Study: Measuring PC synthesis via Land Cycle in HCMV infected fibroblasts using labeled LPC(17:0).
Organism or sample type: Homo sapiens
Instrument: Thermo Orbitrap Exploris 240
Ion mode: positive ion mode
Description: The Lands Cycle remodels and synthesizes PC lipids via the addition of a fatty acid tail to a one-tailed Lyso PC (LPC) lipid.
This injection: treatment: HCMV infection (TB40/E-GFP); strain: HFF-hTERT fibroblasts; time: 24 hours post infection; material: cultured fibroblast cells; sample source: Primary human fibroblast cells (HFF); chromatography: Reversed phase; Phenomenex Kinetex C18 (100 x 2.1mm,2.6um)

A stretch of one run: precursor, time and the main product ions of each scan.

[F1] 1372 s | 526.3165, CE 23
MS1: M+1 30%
strong (>30%): 101.997 117.866 137.011 187.836 204.213 208.817 476.294

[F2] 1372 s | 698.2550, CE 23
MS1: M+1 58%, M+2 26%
strong (>30%): 202.077
medium (5-30%): 87.124 120.938 360.020 414.719 602.262

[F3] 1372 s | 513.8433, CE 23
strong (>30%): 202.077
medium (5-30%): 174.009 311.344 333.798 357.076 358.194

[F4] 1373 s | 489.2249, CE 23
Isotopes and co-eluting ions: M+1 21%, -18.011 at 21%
strong (>30%): 489.225
medium (5-30%): 202.078
weak (<5%): 56.071 67.940 203.050 210.990 217.191 234.028 327.804 350.011 454.435 476.771

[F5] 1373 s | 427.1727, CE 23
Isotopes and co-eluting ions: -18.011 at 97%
strong (>30%): 202.077 427.172
medium (5-30%): 85.002 146.968 228.961 228.973 274.911

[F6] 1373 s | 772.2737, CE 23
strong (>30%): 202.078
medium (5-30%): 82.092 93.044 164.921 334.285 386.330 632.640

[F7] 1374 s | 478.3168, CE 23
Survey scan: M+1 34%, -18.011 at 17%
strong (>30%): 69.910 133.019 155.155 164.920 334.043 350.345 389.962 407.029

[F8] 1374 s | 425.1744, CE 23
strong (>30%): 60.958 425.175
medium (5-30%): 123.015 188.125 252.030 354.099 399.447

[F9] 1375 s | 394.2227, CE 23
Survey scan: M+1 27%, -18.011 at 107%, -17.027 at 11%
strong (>30%): 52.057 99.906 129.049 130.137 289.740

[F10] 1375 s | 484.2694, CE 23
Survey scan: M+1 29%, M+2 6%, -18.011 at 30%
strong (>30%): 57.975 94.930 217.076 228.962 426.226 475.406 484.275

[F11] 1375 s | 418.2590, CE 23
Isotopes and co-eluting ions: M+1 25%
strong (>30%): 61.944 115.952 208.070 219.146 223.272 228.966

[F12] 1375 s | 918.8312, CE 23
strong (>30%): 160.119 177.106 194.184 199.857 245.931 683.232 688.526 792.000 853.615

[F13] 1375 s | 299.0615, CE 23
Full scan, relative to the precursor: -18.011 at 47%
strong (>30%): 88.070 225.128 244.968

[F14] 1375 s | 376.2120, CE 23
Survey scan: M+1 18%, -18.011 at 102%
strong (>30%): 101.738 166.500 187.696 207.223 257.668 376.211

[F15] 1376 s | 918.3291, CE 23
strong (>30%): 163.149 182.966 331.162 348.156 652.338 699.216

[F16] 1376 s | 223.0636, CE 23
strong (>30%): 223.064
medium (5-30%): 58.000 72.084 169.789 220.069

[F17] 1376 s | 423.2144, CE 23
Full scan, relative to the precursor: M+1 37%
strong (>30%): 423.214
medium (5-30%): 59.078 82.061 88.978 121.009 228.964 328.009

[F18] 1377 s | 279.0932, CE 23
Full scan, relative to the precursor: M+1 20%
strong (>30%): 279.093
medium (5-30%): 61.077 74.030 144.069 197.914 202.066

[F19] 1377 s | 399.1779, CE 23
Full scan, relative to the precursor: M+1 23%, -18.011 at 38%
strong (>30%): 399.177
weak (<5%): 152.091 192.025 204.174 239.201

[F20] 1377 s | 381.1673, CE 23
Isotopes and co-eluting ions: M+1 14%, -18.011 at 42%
strong (>30%): 381.167
medium (5-30%): 202.090
weak (<5%): 71.909 120.967 143.814 293.701 331.860 375.837

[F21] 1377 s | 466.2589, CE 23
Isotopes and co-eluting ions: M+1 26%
strong (>30%): 78.898 117.950 177.145 200.993 206.980 238.231 270.230 422.079

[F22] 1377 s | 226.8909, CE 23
strong (>30%): 63.253 74.183 81.682 90.977 123.313 123.586 124.395 180.908

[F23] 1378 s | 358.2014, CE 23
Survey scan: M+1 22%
strong (>30%): 83.119 144.870 149.953 197.819 224.066 228.962

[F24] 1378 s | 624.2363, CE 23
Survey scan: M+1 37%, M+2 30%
strong (>30%): 214.022 228.964 471.010 488.972 522.937 572.618

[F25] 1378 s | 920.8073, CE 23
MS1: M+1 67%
strong (>30%): 206.921 214.968 299.289 325.117 360.681 370.885 405.051 526.812

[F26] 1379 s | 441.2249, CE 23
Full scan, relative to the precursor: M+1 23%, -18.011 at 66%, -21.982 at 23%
strong (>30%): 441.225
weak (<5%): 50.015 57.970 150.816 178.225 303.170 334.918

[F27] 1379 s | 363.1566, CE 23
strong (>30%): 363.156
medium (5-30%): 55.079 88.979 101.137 241.790 289.033

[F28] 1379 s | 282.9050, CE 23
strong (>30%): 82.000 88.861 104.860 202.090 206.098 248.852

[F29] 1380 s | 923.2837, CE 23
strong (>30%): 923.283
medium (5-30%): 200.956 318.360 335.964 371.118 747.977

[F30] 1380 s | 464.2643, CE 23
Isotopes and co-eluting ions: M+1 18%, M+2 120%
strong (>30%): 50.982 87.872 164.933 272.315

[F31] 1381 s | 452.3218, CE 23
strong (>30%): 151.054 157.918 228.970 247.266

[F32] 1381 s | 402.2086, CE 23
strong (>30%): 73.888 155.205 165.179 293.861

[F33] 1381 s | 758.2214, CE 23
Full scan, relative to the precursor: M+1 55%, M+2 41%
strong (>30%): 281.051 299.062 355.070 359.028 415.037 429.088 503.107
medium (5-30%): 149.045 167.056 221.085 225.043 239.095 341.018 621.824 758.221
weak (<5%): 80.948 158.954 256.166 279.007

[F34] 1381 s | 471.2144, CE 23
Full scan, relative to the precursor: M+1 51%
strong (>30%): 471.214
medium (5-30%): 86.938 89.975 140.814 152.913 161.797

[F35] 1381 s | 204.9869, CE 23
strong (>30%): 204.987
medium (5-30%): 88.978 101.007 103.143 182.111

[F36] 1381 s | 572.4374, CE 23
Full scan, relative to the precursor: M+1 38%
strong (>30%): 93.968 172.106 202.007 294.085 365.039 400.909 514.055 514.462

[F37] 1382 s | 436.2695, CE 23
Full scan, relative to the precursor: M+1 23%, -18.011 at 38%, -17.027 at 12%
strong (>30%): 50.905 50.949 68.945 136.029 164.920 190.029 194.158 401.841

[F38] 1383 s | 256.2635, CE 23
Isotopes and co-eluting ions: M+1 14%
strong (>30%): 256.263

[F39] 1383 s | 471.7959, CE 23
strong (>30%): 88.902 189.156 268.261

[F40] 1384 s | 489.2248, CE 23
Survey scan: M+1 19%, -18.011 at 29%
strong (>30%): 489.225
medium (5-30%): 88.978
weak (<5%): 55.933 58.062 66.965 250.888 266.739 337.273 353.871

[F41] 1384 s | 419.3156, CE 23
strong (>30%): 67.780 159.285 187.319 187.618 216.243 296.034

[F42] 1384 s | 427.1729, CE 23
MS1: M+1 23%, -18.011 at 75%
strong (>30%): 427.173
medium (5-30%): 115.065 154.048 202.089 228.962 327.966 421.011

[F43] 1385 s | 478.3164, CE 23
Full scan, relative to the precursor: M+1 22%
strong (>30%): 89.923 95.897 171.222 228.959 228.974

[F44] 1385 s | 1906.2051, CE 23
strong (>30%): 200.315 201.421 228.966 237.707 327.888 344.913 556.426 1058.203 1117.762 1552.157

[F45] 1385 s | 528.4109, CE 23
strong (>30%): 79.093 279.705 283.197 316.144 327.780 330.353 342.777 400.112

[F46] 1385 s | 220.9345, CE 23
strong (>30%): 90.976
medium (5-30%): 66.044 76.070 121.018 149.013

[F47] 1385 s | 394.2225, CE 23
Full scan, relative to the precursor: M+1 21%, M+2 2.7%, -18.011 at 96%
strong (>30%): 57.504 68.496 68.760 76.461 85.272 92.290 106.439 212.316 228.965 342.572

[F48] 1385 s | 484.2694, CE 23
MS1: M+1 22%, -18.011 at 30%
strong (>30%): 96.919 219.233 366.781 465.765 484.275

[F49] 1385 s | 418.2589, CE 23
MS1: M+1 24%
strong (>30%): 58.602 91.769 107.462 108.849 112.099 232.802

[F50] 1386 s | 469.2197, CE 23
strong (>30%): 228.969 300.767 469.220
medium (5-30%): 73.895 185.930 219.848 259.288 292.859

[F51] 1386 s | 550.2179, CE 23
strong (>30%): 125.007 362.337 370.350 408.940

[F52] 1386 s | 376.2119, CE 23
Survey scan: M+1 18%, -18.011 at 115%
strong (>30%): 58.977 68.428 73.555 80.740 82.670 113.351 140.478 210.278 266.732

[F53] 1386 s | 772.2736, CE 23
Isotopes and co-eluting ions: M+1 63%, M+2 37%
strong (>30%): 103.887 199.157 368.026 578.196 585.191

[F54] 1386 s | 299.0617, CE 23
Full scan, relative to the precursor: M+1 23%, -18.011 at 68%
strong (>30%): 56.974 110.106 167.183 225.128 231.942 259.936 273.802

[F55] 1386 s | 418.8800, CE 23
strong (>30%): 202.078
medium (5-30%): 84.121 87.112 120.040 380.846

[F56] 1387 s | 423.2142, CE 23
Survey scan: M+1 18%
strong (>30%): 423.214
medium (5-30%): 82.915 147.000 202.078 216.190 228.966

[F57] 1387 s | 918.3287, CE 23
strong (>30%): 202.078
medium (5-30%): 203.086 228.961 228.973 326.392 332.980

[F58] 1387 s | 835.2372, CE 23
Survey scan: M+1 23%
strong (>30%): 202.078
medium (5-30%): 107.967 126.016 214.913 229.082 256.312 266.309 355.071 356.070 364.399 668.134 723.735

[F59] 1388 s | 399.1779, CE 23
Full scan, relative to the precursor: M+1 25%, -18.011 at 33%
strong (>30%): 399.178
medium (5-30%): 202.077
weak (<5%): 55.214 71.388 72.755 79.844 102.634 104.432 115.619 123.486 189.700 219.445

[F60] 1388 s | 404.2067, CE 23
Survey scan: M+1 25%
strong (>30%): 202.078 203.082
medium (5-30%): 55.933 126.968 283.868 351.271
